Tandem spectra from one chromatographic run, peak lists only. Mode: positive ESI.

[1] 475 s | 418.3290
mass/charge: 124.0142,95.0529,123.0878,109.0706,81.0354,97.0673,390.3317,137.1058,125.0179,362.2943
Rel. Int.: 100,13,11,8,6,5,5,5,5,4

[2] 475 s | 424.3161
mass/charge: 424.3157,173.0731,360.3152,191.0883,95.0537,105.0397,109.0713,135.0909,164.0798,174.0755
Rel. Int.: 100,23,17,15,13,13,11,11,10,10

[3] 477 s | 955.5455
mass/charge: 955.5452,679.3314,680.3362,541.3657,793.4987,953.5711,681.3400,333.2362,517.2741,625.4152
Rel. Int.: 100,9,4,2,1,1,1,1,1,1

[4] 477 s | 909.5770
mass/charge: 909.5750,906.5321,905.5293,907.5369,459.3077,851.5552,850.5495,849.5577,184.0529,501.2433
Rel. Int.: 100,81,42,35,19,8,6,6,6,6

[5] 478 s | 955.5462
mass/charge: 955.5437,679.3301,541.3685,680.3321,793.4936,437.1892,542.3760,681.3416,653.3170,517.2747
Rel. Int.: 100,10,4,4,1,1,1,1,1,1

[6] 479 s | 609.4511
mass/charge: 609.4515,541.3666,325.2016,333.2321,161.1093,159.0924,327.2182,542.3733,241.1794,175.1255
Rel. Int.: 100,94,90,77,59,48,45,44,43,41

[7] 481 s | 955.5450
mass/charge: 955.5445,541.3691,653.3148,440.3116,542.3745,705.3497,654.3163,437.1898,793.4888,706.3557
Rel. Int.: 100,13,8,4,4,3,3,2,2,1

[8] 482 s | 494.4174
mass/charge: 366.2919,224.1830,367.2951,225.1864,348.2812,494.4167,154.0991,278.1990,368.2984,168.1135
Rel. Int.: 100,81,24,11,8,7,6,6,4,4

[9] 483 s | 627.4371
mass/charge: 627.4380,325.2028,625.4229,326.2065,323.1860,327.2169,624.4117,624.0338,324.1910,339.1825
Rel. Int.: 100,73,58,17,16,10,9,7,5,5

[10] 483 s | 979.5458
mass/charge: 979.5453,677.3157,977.6472,705.3524,976.6404,678.3228,541.3686,975.6234,817.4882,661.4424
Rel. Int.: 100,5,5,5,4,3,2,2,2,2

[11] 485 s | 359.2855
mass/charge: 121.0727,147.0916,359.2859,119.0561,133.0744,131.0591,95.0538,135.0902,93.0372,161.1106
Rel. Int.: 100,96,86,81,75,72,71,57,51,48

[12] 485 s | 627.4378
mass/charge: 625.4214,627.4371,325.2027,323.1877,326.2060,327.2169,624.4099,339.1829,624.0338,324.1909
Rel. Int.: 100,89,87,29,17,15,13,10,8,7

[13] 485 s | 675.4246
mass/charge: 675.4252,673.4163,341.1982,373.1902,357.1947,355.1783,339.1823,672.4280,547.5295,529.5166
Rel. Int.: 100,55,25,20,19,17,17,17,17,16

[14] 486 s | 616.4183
mass/charge: 616.4182,360.1693,361.1733,327.2181,614.5010,275.1092,613.4348,540.0048,472.4455,325.2010
Rel. Int.: 100,16,5,3,3,3,2,2,2,1

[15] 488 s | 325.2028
mass/charge: 325.2031,323.1865,93.0379,323.1331,282.2981,109.0706,121.0711,149.1086,236.1171,107.0560
Rel. Int.: 100,16,6,6,5,5,5,5,4,4

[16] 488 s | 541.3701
mass/charge: 541.3696,539.3666,409.3128,516.3594,325.2040,203.0859,539.2756,295.1339,311.2838,481.3246
Rel. Int.: 100,9,4,4,3,3,3,3,3,3

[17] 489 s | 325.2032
mass/charge: 325.2017,323.1885,323.1330,81.0338,193.0627,159.0926,131.0590,181.0858,265.0911,135.0899
Rel. Int.: 100,11,5,4,4,4,3,3,3,3

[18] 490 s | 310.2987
mass/charge: 310.2988,256.2485,72.0071,128.0788,156.1144,114.0618,142.0970,170.1303,119.0580,257.2527
Rel. Int.: 100,43,35,21,17,15,15,12,11,10

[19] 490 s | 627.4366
mass/charge: 625.4225,627.4361,325.2029,323.1881,624.4094,326.2072,327.2178,324.1924,339.1812,624.0341
Rel. Int.: 100,88,71,24,14,13,11,8,7,7

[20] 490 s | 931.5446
mass/charge: 931.5439,679.3303,625.4217,566.5494,509.3516,184.0523,655.3305,627.4344,656.3394,626.4277
Rel. Int.: 100,6,6,5,4,3,3,3,2,2

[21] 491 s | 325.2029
mass/charge: 325.2020,323.1858,131.0575,237.0948,123.0516,123.0132,147.0653,95.0524,121.0732,105.0392
Rel. Int.: 100,13,4,4,4,3,3,3,3,3

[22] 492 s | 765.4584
mass/charge: 765.4592,489.2425,184.0528,517.2739,490.2477,763.4974,518.2796,762.5527,703.4725,146.9572
Rel. Int.: 100,20,16,12,7,3,3,2,2,2

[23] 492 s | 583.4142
mass/charge: 581.4180,145.0756,133.0744,84.9945,119.0565,305.1999,143.0608,171.0942,183.0953,209.1131
Rel. Int.: 100,96,89,86,81,72,69,68,65,61

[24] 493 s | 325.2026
mass/charge: 325.2028,323.1899,109.0698,161.1116,282.3021,323.1338,173.1119,193.0584,96.9937,107.0539
Rel. Int.: 100,14,5,5,4,4,3,3,3,2

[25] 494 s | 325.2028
mass/charge: 325.2033,323.1864,147.0935,233.1324,135.0900,175.0878,267.0813,93.0361,145.0711,209.0616
Rel. Int.: 100,15,4,4,3,3,3,3,3,3

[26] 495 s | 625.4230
mass/charge: 622.0291,623.0316,625.4218,540.0049,325.2026,623.4080,323.1888,477.9855,558.0159,324.1929
Rel. Int.: 100,24,21,14,13,12,6,5,4,3

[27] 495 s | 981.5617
mass/charge: 981.5612,679.3295,979.6584,978.6616,705.3470,977.6339,680.3444,625.4207,659.4279,623.4153
Rel. Int.: 100,7,5,4,4,3,2,2,2,2

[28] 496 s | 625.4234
mass/charge: 622.0283,623.0319,625.4227,325.2029,540.0032,623.4064,323.1866,477.9868,558.0153,339.1832
Rel. Int.: 100,24,23,17,14,11,7,5,4,4

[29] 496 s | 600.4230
mass/charge: 600.4222,344.1731,119.0568,173.1099,597.3914,175.0905,149.0722,598.4003,161.0716,345.1816
Rel. Int.: 100,29,9,7,6,6,5,5,5,5

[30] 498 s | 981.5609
mass/charge: 981.5614,979.6558,731.3661,978.6657,653.3175,732.3621,977.6381,184.0531,820.5164,675.4258
Rel. Int.: 100,5,5,3,2,2,2,2,2,1

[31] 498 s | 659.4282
mass/charge: 659.4296,657.4141,341.2000,656.4209,357.1956,355.1785,325.2019,297.1926,356.1837,373.1884
Rel. Int.: 100,78,31,30,26,24,14,14,13,13

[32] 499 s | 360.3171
mass/charge: 105.0387,360.3181,122.0677,256.2470,106.0432,121.0729,103.0223,95.0526,104.9377,107.0554
Rel. Int.: 100,35,19,7,5,4,3,3,3,3

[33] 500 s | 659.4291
mass/charge: 659.4292,657.4167,341.1994,355.1793,357.1930,656.4211,339.1820,356.1828,343.2155,297.1934
Rel. Int.: 100,67,23,21,20,19,12,11,10,10

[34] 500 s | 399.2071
mass/charge: 399.2071,135.0905,159.0934,95.0526,175.0918,271.1914,383.3198,147.0907,131.0594,177.1061
Rel. Int.: 100,5,5,4,4,3,3,3,2,2

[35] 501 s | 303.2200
mass/charge: 119.0564,107.0546,121.0725,145.0746,133.0732,93.0366,159.0924,105.0393,95.0528,147.0911
Rel. Int.: 100,100,93,71,68,66,64,60,60,59

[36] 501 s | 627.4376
mass/charge: 627.4383,625.4215,325.2030,624.4126,323.1888,326.2074,339.1842,324.1901,624.0325,327.2173
Rel. Int.: 100,73,51,14,13,12,12,8,7,7

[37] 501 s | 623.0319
mass/charge: 623.0322,540.0042,477.9837,558.0161,323.1877,325.2029,393.9637,455.9815,475.9898,339.1830
Rel. Int.: 100,82,32,25,24,20,18,15,15,14

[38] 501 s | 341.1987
mass/charge: 341.1980,339.1820,179.1199,123.0509,131.0585,173.1082,239.1631,171.0960,148.0933,195.0903
Rel. Int.: 100,15,4,4,4,4,3,3,3,3

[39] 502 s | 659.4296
mass/charge: 659.4278,657.4167,656.4219,341.1970,355.1780,357.1942,339.1841,325.1997,373.1898,342.2042
Rel. Int.: 100,60,25,23,18,14,11,9,8,8

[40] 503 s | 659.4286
mass/charge: 657.4151,659.4270,355.1787,341.1992,357.1949,339.1820,356.1859,656.4221,373.1903,359.2086
Rel. Int.: 100,98,46,33,29,26,19,18,13,12

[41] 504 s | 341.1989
mass/charge: 341.1978,339.1801,107.0552,123.0119,81.0360,163.0452,162.1149,133.0723,161.0742,197.1073
Rel. Int.: 100,13,5,4,4,4,3,3,3,3

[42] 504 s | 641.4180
mass/charge: 641.4169,639.4023,339.1836,341.1987,355.1777,357.1935,325.2040,500.4763,518.4911,262.2396
Rel. Int.: 100,50,35,31,18,17,16,15,12,11

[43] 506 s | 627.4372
mass/charge: 627.4365,625.4225,325.2023,624.4120,323.1867,339.1834,327.2194,624.0343,341.1981,326.2076
Rel. Int.: 100,88,35,17,16,13,7,7,7,6

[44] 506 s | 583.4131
mass/charge: 157.0773,171.0952,119.0565,145.0754,173.1099,209.1134,159.0926,185.1102,105.0384,133.0737
Rel. Int.: 100,87,80,66,64,63,60,60,57,56

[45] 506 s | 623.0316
mass/charge: 623.0308,540.0038,477.9848,323.1880,339.1827,558.0144,325.2036,621.3929,475.9903,393.9653
Rel. Int.: 100,81,29,28,27,25,24,19,16,14

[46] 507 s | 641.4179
mass/charge: 641.4177,639.4034,339.1828,341.1988,355.1785,325.2019,357.1957,516.4756,388.1974,340.1875
Rel. Int.: 100,63,50,37,18,18,17,12,12,12

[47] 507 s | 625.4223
mass/charge: 622.0283,625.4224,623.0322,623.4079,540.0040,325.2028,323.1874,339.1832,477.9857,341.1990
Rel. Int.: 100,43,25,25,14,13,12,10,6,5

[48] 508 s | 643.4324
mass/charge: 641.4177,643.4320,341.1976,516.4739,339.1825,357.1949,498.4635,640.4092,388.1960,325.2024
Rel. Int.: 100,97,33,27,26,21,20,15,14,13

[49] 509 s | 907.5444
mass/charge: 907.5452,659.3609,651.2981,660.3644,745.4952,652.3041,104.0759,851.5564,313.2620,184.0523
Rel. Int.: 100,6,3,2,1,1,1,1,1,1

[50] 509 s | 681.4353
mass/charge: 681.4347,369.1949,429.2197,679.4529,370.1964,621.4077,622.4159,678.4400,430.2199,387.2067
Rel. Int.: 100,21,8,7,5,5,5,4,3,3

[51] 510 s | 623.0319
mass/charge: 623.0316,540.0038,477.9847,339.1831,558.0136,323.1867,325.2024,393.9634,475.9895,455.9825
Rel. Int.: 100,92,33,26,25,24,23,18,18,17

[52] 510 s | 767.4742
mass/charge: 767.4739,491.2581,517.2746,184.0521,492.2607,518.2770,765.5157,333.2314,161.1090,493.2595
Rel. Int.: 100,15,10,10,4,3,2,2,1,1

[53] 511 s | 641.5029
mass/charge: 639.4019,341.1993,516.4761,498.4620,339.1822,260.2233,517.4804,499.4673,357.1935,518.4906
Rel. Int.: 100,69,66,47,40,27,26,24,22,21

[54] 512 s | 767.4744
mass/charge: 767.4731,491.2585,184.0524,517.2742,492.2607,518.2781,333.2298,161.1081,765.5401,307.2165
Rel. Int.: 100,18,16,15,5,4,3,2,2,2

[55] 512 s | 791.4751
mass/charge: 791.4741,184.0516,515.2573,517.2735,789.5240,518.2779,516.2640,788.5824,243.0676,104.0767
Rel. Int.: 100,46,16,16,4,4,4,3,2,2

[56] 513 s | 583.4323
mass/charge: 583.4344,135.0895,171.0933,159.0931,93.0370,149.1070,145.0742,121.0721,133.0746,161.1089
Rel. Int.: 100,51,45,44,42,42,40,38,38,37

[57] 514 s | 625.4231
mass/charge: 622.0283,623.0309,625.4219,540.0040,623.4088,325.2032,339.1831,323.1870,477.9859,558.0145
Rel. Int.: 100,24,21,12,11,9,6,4,4,4

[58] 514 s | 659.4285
mass/charge: 659.4302,657.4150,355.1789,357.1921,341.1983,325.2037,356.1873,339.1827,534.4880,656.4338
Rel. Int.: 100,94,34,32,29,28,26,24,19,19

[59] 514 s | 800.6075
mass/charge: 184.0522,800.6068,104.0758,185.0554,132.0748,797.6252,798.6366,335.2481,798.5797
Rel. Int.: 100,100,16,12,6,6,4,4,3

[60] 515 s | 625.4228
mass/charge: 622.0290,625.4222,623.0313,623.4086,540.0041,309.2073,339.1824,325.2034,323.1872,477.9851
Rel. Int.: 100,25,23,14,13,10,10,10,6,5

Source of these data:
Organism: Sarcophyton glaucum
Instrument: maXis
Latitude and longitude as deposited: 7.27 N, 134.53 E
Material: soft coral crude extract
Strain: S. glaucum clade F
Extract: dichloromethane-methanol (1:1)
Method: C18 reverse phase, ESI positive, maXis
Setting: Short Drop-Off
Data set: Sarcophyton coral samples from Palau
Keywords: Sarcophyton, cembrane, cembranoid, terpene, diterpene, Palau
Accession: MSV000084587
